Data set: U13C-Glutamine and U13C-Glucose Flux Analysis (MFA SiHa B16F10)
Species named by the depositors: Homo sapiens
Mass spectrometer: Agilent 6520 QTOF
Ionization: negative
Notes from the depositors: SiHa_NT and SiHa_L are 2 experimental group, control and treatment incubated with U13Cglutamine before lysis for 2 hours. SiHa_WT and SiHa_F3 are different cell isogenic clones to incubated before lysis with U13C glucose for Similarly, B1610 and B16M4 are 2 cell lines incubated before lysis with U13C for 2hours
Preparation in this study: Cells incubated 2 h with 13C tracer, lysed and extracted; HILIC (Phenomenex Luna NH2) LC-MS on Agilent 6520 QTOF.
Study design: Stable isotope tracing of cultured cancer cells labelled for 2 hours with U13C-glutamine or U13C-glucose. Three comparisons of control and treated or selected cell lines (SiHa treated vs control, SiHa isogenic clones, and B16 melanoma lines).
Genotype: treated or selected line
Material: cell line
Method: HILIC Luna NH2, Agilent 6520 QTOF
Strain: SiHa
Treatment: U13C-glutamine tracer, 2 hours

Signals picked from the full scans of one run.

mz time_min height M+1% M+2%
275.123 14.76 5.9e3 - -
356.025 14.76 4.7e3 - -
167.036 14.77 3.6e3 - -
233.925 15.09 3.8e3 - -
232.925 15.12 2.2e4 - -
234.923 15.16 3.2e3 - -
286.913 15.17 4.7e3 - -
208.936 15.19 3.2e3 - -
228.099 15.36 5.1e3 - -
366.018 15.36 4.1e3 - -
344.033 15.37 1.2e4 18 19
329.062 15.39 8.9e3 - -
651.115 15.39 4.9e3 24 -
272.090 15.41 3.7e4 - -
143.047 15.41 1.0e4 8 -
254.079 15.41 5.9e3 18 -
330.058 15.41 4.5e3 28 -
679.105 15.41 3.7e3 - -
306.078 15.42 9.7e5 13 6
311.094 15.42 3.2e4 - -
635.142 15.42 2.6e4 28 17
657.124 15.42 9.8e3 26 16
288.066 15.42 5.9e3 - -
488.028 15.42 4.6e3 32 20
260.089 15.42 4.5e3 - -
177.035 15.42 4.0e3 - -
328.059 15.44 6.6e4 - -
128.036 15.44 7.1e3 8 -
273.093 15.46 5.4e3 - -
350.041 15.47 1.0e4 - -
160.008 15.47 3.6e3 - -
410.051 15.47 3.2e3 - -
318.078 15.56 6.4e3 18 11
660.132 15.66 3.8e3 43 28
263.006 15.67 8.9e3 - -
267.092 15.71 4.3e3 19 -
292.892 15.72 9.3e3 - -
353.050 15.74 2.5e5 21 7
286.913 15.76 3.9e3 - -
375.032 15.77 5.5e3 25 -
604.991 15.77 5.3e3 48 -
154.949 15.79 4.4e4 - -
136.938 15.79 1.0e4 - -
173.958 15.79 7.2e3 - -
155.948 15.79 4.9e3 - -
258.922 15.79 4.6e3 - -
310.903 15.79 4.1e3 - -
231.094 15.79 3.6e3 - -
172.959 15.81 6.9e4 - -
248.975 15.81 6.7e3 - -
174.957 15.81 6.3e3 - -
203.070 15.84 3.7e3 - -
202.073 15.86 3.3e3 - -
188.058 15.89 1.8e4 - -
189.056 15.89 5.3e3 - -
174.043 15.92 1.0e5 - -
336.899 15.92 8.4e3 28 23
194.940 15.92 6.7e3 - -
178.056 15.92 5.3e3 - -
130.054 15.94 1.6e4 7 -
207.074 15.94 7.0e3 - -
176.049 15.94 5.5e3 - -
161.048 15.96 8.2e3 9 9
232.016 15.96 3.9e3 - -
210.033 15.99 5.9e3 - -
194.948 16.02 5.8e3 - -
116.970 16.02 5.3e3 - -
156.956 16.02 3.6e3 - -
613.144 16.06 5.0e3 28 -
248.981 16.09 5.1e3 - -
134.025 16.09 4.9e3 - -
133.022 16.14 6.8e4 - -
137.035 16.14 4.9e4 - -
115.011 16.14 1.6e4 10 -
119.031 16.14 1.6e4 - -
135.028 16.16 1.1e4 - -
136.032 16.16 9.7e3 - -
117.023 16.16 5.7e3 - -
71.021 16.19 3.6e3 - -
207.078 16.21 7.5e3 - -
74.032 16.21 3.3e3 - -
628.060 16.24 4.2e4 21 7
302.541 16.24 3.3e4 25 -
494.052 16.24 6.6e3 19 -
650.042 16.24 6.4e3 - -
154.955 16.26 3.4e4 - -
644.034 16.26 1.4e4 22 15
563.073 16.26 1.3e4 18 -
666.015 16.26 4.6e3 24 -
155.954 16.26 4.2e3 - -
240.010 16.26 4.1e3 - -
241.010 16.27 9.2e3 - -
606.079 16.31 2.2e5 21 7
236.996 16.31 1.5e4 18 22
173.965 16.31 6.9e3 - -
258.929 16.31 4.7e3 - -
282.033 16.32 6.4e3 11 -
609.070 16.34 4.3e3 - -
318.984 16.34 3.9e3 15 -
587.033 16.36 1.4e4 - -
